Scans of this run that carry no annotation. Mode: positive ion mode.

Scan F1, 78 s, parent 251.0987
93.0494 ... 58
144.0690 ... 64
149.0335 ... 59
154.0194 ... 67
154.9535 ... 64
164.0935 ... 63
175.1342 ... 76
180.9142 ... 70
184.8842 ... 83
185.0752 ... 54
189.0459 ... 60
191.0524 ... 54
192.9013 ... 65
198.9272 ... 194
199.9264 ... 66
206.1285 ... 58
208.9268 ... 106
216.9295 ... 157
217.9341 ... 55
230.9213 ... 77
234.8521 ... 52
234.9498 ... 999

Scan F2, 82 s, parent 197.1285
78.9879 ... 53
80.0530 ... 56
84.0822 ... 58
84.9644 ... 54
96.0522 ... 97
104.9660 ... 54
116.9337 ... 121
120.9449 ... 58
134.9525 ... 60
136.9526 ... 62
138.9516 ... 157
140.9583 ... 111
156.9624 ... 165
159.0353 ... 63
170.9628 ... 111
174.9745 ... 999
176.9809 ... 100
179.1252 ... 52
192.9781 ... 229
194.9512 ... 53
195.0014 ... 95

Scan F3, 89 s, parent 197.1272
84.9637 ... 43
96.9451 ... 42
103.0588 ... 66
104.0610 ... 43
106.0727 ... 63
117.0627 ... 63
118.9231 ... 46
124.9723 ... 41
134.0574 ... 44
134.9488 ... 55
138.9557 ... 179
139.9697 ... 45
140.9559 ... 60
156.9662 ... 67
160.0530 ... 41
165.0145 ... 47
174.9282 ... 58
174.9731 ... 999
176.9810 ... 81
189.9800 ... 44
192.9845 ... 149
194.9929 ... 84

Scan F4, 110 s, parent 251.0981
84.0883 ... 62
91.0620 ... 57
98.0648 ... 47
112.0449 ... 62
121.0444 ... 52
128.0119 ... 50
146.1052 ... 58
151.9979 ... 48
155.9201 ... 58
156.9943 ... 60
174.9885 ... 52
175.0347 ... 57
179.0129 ... 57
188.9726 ... 55
194.0400 ... 48
198.9267 ... 240
198.9648 ... 55
211.9092 ... 62
216.9395 ... 102
217.9295 ... 48
234.9517 ... 999
235.9498 ... 146

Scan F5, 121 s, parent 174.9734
105.0485 ... 58
111.0670 ... 52
118.0717 ... 90
122.9628 ... 55
131.0674 ... 137
132.0738 ... 95
134.9423 ... 56
138.9548 ... 205
148.0446 ... 55
156.9644 ... 136
161.0457 ... 53
170.9602 ... 98
173.1046 ... 94
174.9736 ... 999

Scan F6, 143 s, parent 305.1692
82.0729 ... 111
94.0601 ... 73
97.0830 ... 77
100.0816 ... 999
101.0842 ... 65
113.0759 ... 84
130.0686 ... 67
132.0804 ... 142
146.0615 ... 82
157.0648 ... 66
160.0794 ... 66
161.0508 ... 94
198.0809 ... 80
209.1299 ... 73
215.1178 ... 72
216.0734 ... 110
244.0511 ... 77
245.8989 ... 105
263.9117 ... 68
268.0346 ... 71
270.1336 ... 71
303.1329 ... 82

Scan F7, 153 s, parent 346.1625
86.0399 ... 45
116.0754 ... 71
120.0833 ... 51
141.0743 ... 43
155.0770 ... 57
156.0829 ... 44
167.0793 ... 62
168.0804 ... 67
184.0764 ... 199
185.0847 ... 296
186.0927 ... 261
192.0811 ... 47
198.0934 ... 114
233.0915 ... 65
234.1239 ... 99
246.1105 ... 167
247.1217 ... 43
256.1354 ... 43
284.1296 ... 641
285.1347 ... 999
286.1369 ... 213
346.1642 ... 304

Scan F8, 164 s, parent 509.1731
130.0683 ... 79
144.0792 ... 148
147.1145 ... 105
156.0796 ... 117
162.0584 ... 87
168.0831 ... 176
169.0546 ... 90
170.0605 ... 999
184.0762 ... 147
186.0900 ... 225
196.0717 ... 87
198.0928 ... 93
210.0898 ... 282
211.0944 ... 134
214.0851 ... 585
215.0910 ... 124
228.0622 ... 97
238.0832 ... 149
241.0988 ... 79
259.1141 ... 79
283.1053 ... 88
401.1425 ... 91

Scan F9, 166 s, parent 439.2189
110.0772 ... 42
129.1098 ... 51
159.0787 ... 40
162.0614 ... 117
163.0616 ... 31
182.1315 ... 31
186.0774 ... 32
191.0793 ... 45
204.1350 ... 36
208.0601 ... 178
213.1174 ... 31
219.0790 ... 32
230.0432 ... 999
231.0479 ... 147
231.1358 ... 45
232.0466 ... 47
235.1077 ... 35
287.1187 ... 33
350.0336 ... 41
363.0377 ... 33
421.1936 ... 43
437.1943 ... 44

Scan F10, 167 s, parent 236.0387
116.0527 ... 92
134.0631 ... 87
136.0766 ... 40
144.0455 ... 152
145.0538 ... 28
146.0611 ... 159
162.0580 ... 999
163.0606 ... 113
164.0714 ... 288
172.0059 ... 33
176.1095 ... 27
200.0023 ... 55
202.0183 ... 42
203.9387 ... 29
208.0291 ... 36
208.0618 ... 62
210.0427 ... 84
218.0083 ... 42
220.0290 ... 103
226.0384 ... 50
228.0194 ... 139
233.9865 ... 30

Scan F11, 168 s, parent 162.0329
89.0439 ... 412
90.0478 ... 63
98.0189 ... 47
98.9816 ... 33
100.0253 ... 35
104.0176 ... 32
105.0595 ... 57
106.0698 ... 120
107.0521 ... 156
109.0534 ... 34
115.0480 ... 61
116.0526 ... 999
117.0371 ... 46
117.0582 ... 187
133.0540 ... 209
134.0636 ... 581
135.0460 ... 34
143.0379 ... 140
144.0467 ... 628
145.0485 ... 48
146.0602 ... 90
151.9975 ... 33

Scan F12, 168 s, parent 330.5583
130.0896 ... 17
134.0608 ... 23
144.0464 ... 33
162.0571 ... 999
163.0592 ... 102
164.0707 ... 43
202.0150 ... 42
208.0603 ... 288
209.0598 ... 30
220.0274 ... 64
236.0247 ... 43
238.0378 ... 124
246.0081 ... 122
254.0326 ... 148
256.0494 ... 130
257.0502 ... 30
264.0162 ... 114
282.0284 ... 514
283.0302 ... 44
300.0374 ... 245
301.0441 ... 24
316.1156 ... 26

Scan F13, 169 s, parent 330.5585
84.0858 ... 45
134.0609 ... 25
162.0565 ... 999
163.0594 ... 134
164.0720 ... 58
174.0214 ... 27
202.0185 ... 44
208.0618 ... 344
209.0624 ... 46
210.0436 ... 48
220.0334 ... 31
228.0524 ... 31
238.0423 ... 62
246.0077 ... 156
254.0341 ... 155
255.0389 ... 26
256.0507 ... 196
264.0187 ... 155
282.0282 ... 698
283.0325 ... 75
300.0396 ... 270
301.0412 ... 42

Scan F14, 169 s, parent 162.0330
89.0437 ... 619
90.0333 ... 43
90.0466 ... 88
92.0023 ... 43
92.0526 ... 49
98.0190 ... 57
98.9955 ... 43
103.0432 ... 47
107.0545 ... 160
115.0477 ... 81
116.0528 ... 999
117.0347 ... 96
117.0594 ... 286
118.0675 ... 59
133.0572 ... 228
134.0627 ... 448
143.0408 ... 74
144.0464 ... 772
144.9474 ... 50
145.0509 ... 88
146.0630 ... 201
157.0200 ... 46

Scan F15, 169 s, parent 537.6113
145.1017 ... 68
162.0581 ... 261
163.0633 ... 39
173.0952 ... 40
175.1225 ... 37
190.0513 ... 136
208.0617 ... 999
209.0644 ... 96
227.1394 ... 37
294.2075 ... 36
329.1175 ... 68
330.1583 ... 44
332.0770 ... 55
333.1401 ... 45
411.0682 ... 41
440.2619 ... 84
453.0579 ... 411
454.0652 ... 90
457.0848 ... 54
458.0735 ... 43
471.0695 ... 93
472.0749 ... 87

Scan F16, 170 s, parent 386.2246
95.0638 ... 114
98.1014 ... 81
110.0761 ... 999
116.0528 ... 70
129.0738 ... 69
136.0791 ... 76
141.1051 ... 64
156.0790 ... 274
162.0595 ... 215
163.0909 ... 62
175.1222 ... 67
194.0861 ... 110
201.1236 ... 87
208.0598 ... 116
210.0553 ... 116
256.0480 ... 151
282.0247 ... 77
338.2023 ... 85
340.2186 ... 323
341.2328 ... 83
360.1435 ... 76
386.2229 ... 303

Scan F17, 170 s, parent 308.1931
84.0508 ... 135
86.1017 ... 243
102.0611 ... 131
107.0520 ... 128
110.0739 ... 142
116.0750 ... 288
138.0932 ... 271
142.0987 ... 239
156.1007 ... 119
158.0959 ... 265
175.1194 ... 999
176.1199 ... 117
183.1137 ... 686
185.1646 ... 346
201.1225 ... 316
206.1201 ... 170
235.9969 ... 168
257.1623 ... 419
272.1753 ... 157
274.1857 ... 415
282.0270 ... 305
292.1578 ... 161

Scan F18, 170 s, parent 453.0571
110.0763 ... 175
120.0876 ... 85
128.0774 ... 96
130.0924 ... 83
136.0773 ... 107
137.0603 ... 123
162.0604 ... 365
163.0578 ... 104
166.0672 ... 82
173.0931 ... 82
175.1196 ... 118
181.0642 ... 77
182.0840 ... 91
219.0560 ... 79
228.0565 ... 107
238.0368 ... 263
246.0112 ... 210
256.0491 ... 400
264.0166 ... 280
282.0266 ... 999
300.0375 ... 217
332.0947 ... 81

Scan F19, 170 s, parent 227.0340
116.0536 ... 66
117.0538 ... 43
134.0647 ... 124
144.0457 ... 239
162.0571 ... 999
162.0948 ... 36
163.0602 ... 95
171.0018 ... 35
171.0720 ... 38
172.0073 ... 53
174.0262 ... 79
174.9851 ... 135
179.1157 ... 58
192.0354 ... 41
199.0323 ... 37
201.0541 ... 38
202.0204 ... 114
208.0297 ... 37
208.0604 ... 55
210.0438 ... 106
211.0473 ... 45
220.0273 ... 103

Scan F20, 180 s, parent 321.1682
84.0861 ... 377
86.1032 ... 113
104.0572 ... 141
110.0747 ... 132
116.0717 ... 115
129.1069 ... 220
130.0885 ... 447
136.0780 ... 999
146.0667 ... 279
147.1132 ... 358
160.0779 ... 186
175.1210 ... 202
178.0872 ... 461
188.0732 ... 202
207.0713 ... 132
223.1097 ... 661
224.1114 ... 239
251.1081 ... 110
260.1938 ... 224
277.1299 ... 306
301.1267 ... 131
302.1289 ... 153

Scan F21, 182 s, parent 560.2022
180.1021 ... 98
197.1299 ... 96
201.0550 ... 699
202.0585 ... 118
215.1387 ... 332
243.1330 ... 217
256.0616 ... 229
265.0853 ... 189
268.1335 ... 126
287.0654 ... 93
291.0632 ... 119
297.1129 ... 170
298.1079 ... 103
315.1443 ... 139
323.0906 ... 999
324.0922 ... 229
343.1597 ... 101
394.1655 ... 226
422.1586 ... 760
423.1581 ... 167
439.1832 ... 853
440.1863 ... 214

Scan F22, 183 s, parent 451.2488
86.1026 ... 317
129.1071 ... 283
147.1139 ... 270
157.1348 ... 999
158.1394 ... 255
185.1283 ... 573
195.0668 ... 310
200.1004 ... 177
215.1363 ... 215
240.0949 ... 399
243.1449 ... 134
258.1080 ... 495
258.1419 ... 480
276.1548 ... 279
311.1364 ... 575
313.1932 ... 177
314.1828 ... 168
329.1418 ... 407
371.1964 ... 179
379.1928 ... 153
389.2373 ... 359
442.2231 ... 133

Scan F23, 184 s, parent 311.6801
84.0859 ... 120
99.0637 ... 75
101.0620 ... 142
110.0774 ... 68
111.0588 ... 112
120.0855 ... 527
130.0903 ... 305
146.0598 ... 85
147.1142 ... 260
149.0710 ... 161
176.0608 ... 97
177.1030 ... 129
188.0727 ... 86
193.0972 ... 271
211.1095 ... 999
212.1069 ... 122
260.1932 ... 90
264.1747 ... 103
293.1464 ... 100
294.9181 ... 78
295.0943 ... 112
309.1686 ... 99

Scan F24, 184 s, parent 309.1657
84.0853 ... 165
87.0627 ... 90
94.0718 ... 111
109.0677 ... 92
110.0756 ... 137
111.0595 ... 166
112.0436 ... 256
119.0545 ... 85
120.0837 ... 343
129.1011 ... 105
134.0611 ... 105
136.0857 ... 182
137.0703 ... 195
148.0692 ... 87
149.0719 ... 433
163.1267 ... 110
193.1000 ... 322
209.1290 ... 134
211.1085 ... 999
212.1081 ... 133
218.0508 ... 89
237.1563 ... 100

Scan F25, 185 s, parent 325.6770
84.0495 ... 213
84.0844 ... 322
86.1010 ... 117
88.0453 ... 188
120.0844 ... 832
129.0665 ... 226
129.1069 ... 423
130.0685 ... 171
130.0895 ... 432
136.0757 ... 247
137.0685 ... 132
141.0687 ... 119
146.0649 ... 184
147.1160 ... 351
175.0867 ... 264
189.0990 ... 224
196.1449 ... 999
197.1277 ... 405
224.1441 ... 132
235.1072 ... 521
250.0333 ... 166
294.1825 ... 185

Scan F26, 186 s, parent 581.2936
174.0888 ... 128
191.1197 ... 87
202.0824 ... 469
207.1112 ... 68
228.0969 ... 68
261.1499 ... 103
273.1190 ... 999
274.1154 ... 141
331.1268 ... 67
371.7042 ... 104
375.1650 ... 101
381.1601 ... 73
382.1330 ... 74
420.1856 ... 155
438.1898 ... 75
440.2505 ... 72
457.2636 ... 152
563.2493 ... 72
572.7440 ... 69
578.1766 ... 68
579.1976 ... 70
581.2889 ... 131

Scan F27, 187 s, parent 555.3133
100.0816 ... 890
110.0742 ... 108
129.1045 ... 92
136.0679 ... 115
155.0790 ... 99
155.1214 ... 263
171.1493 ... 485
172.1515 ... 157
192.0688 ... 108
194.0901 ... 86
206.1153 ... 140
221.1323 ... 102
225.0912 ... 111
259.0990 ... 86
271.2088 ... 186
340.1488 ... 91
421.2089 ... 237
422.2129 ... 186
439.2029 ... 119
537.3091 ... 999
538.3176 ... 371
555.3135 ... 765

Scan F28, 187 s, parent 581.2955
115.0898 ... 87
136.0789 ... 98
157.1337 ... 93
184.0743 ... 87
191.1199 ... 86
202.0836 ... 577
219.1314 ... 79
231.1103 ... 106
261.1562 ... 98
271.1165 ... 110
273.1185 ... 999
309.1098 ... 89
392.1868 ... 133
415.2020 ... 82
420.1851 ... 124
457.2780 ... 157
467.2148 ... 128
468.2079 ... 78
525.2505 ... 105
565.2466 ... 91
579.2413 ... 121
581.2999 ... 95

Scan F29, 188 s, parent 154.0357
89.0434 ... 100
101.0317 ... 44
104.0550 ... 42
117.0605 ... 75
118.0684 ... 51
120.0468 ... 48
128.0528 ... 487
129.0482 ... 111
130.0696 ... 78
132.0418 ... 62
134.0572 ... 48
145.0533 ... 79
146.0614 ... 999

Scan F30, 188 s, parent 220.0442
83.0675 ... 39
93.0805 ... 32
95.0524 ... 32
118.0686 ... 63
128.0533 ... 227
129.0574 ... 50
130.0672 ... 67
132.0452 ... 68
146.0621 ... 999
147.0676 ... 130
148.0093 ... 32
159.1197 ... 52
160.0413 ... 33
161.0925 ... 35
162.0563 ... 236
166.0408 ... 44
184.0084 ... 161
192.0297 ... 32
198.0381 ... 36
202.0146 ... 112
204.0399 ... 35
218.0013 ... 81

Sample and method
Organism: Mus musculus
MS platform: maXis 4G
Treatment: phenylalanocholic, leucocholic and tyrosocholic acid gavage
Extract: methanol-water (7:3)
Time: time point 2
Material: feces
Title: Bile acids gavage experiment
Repository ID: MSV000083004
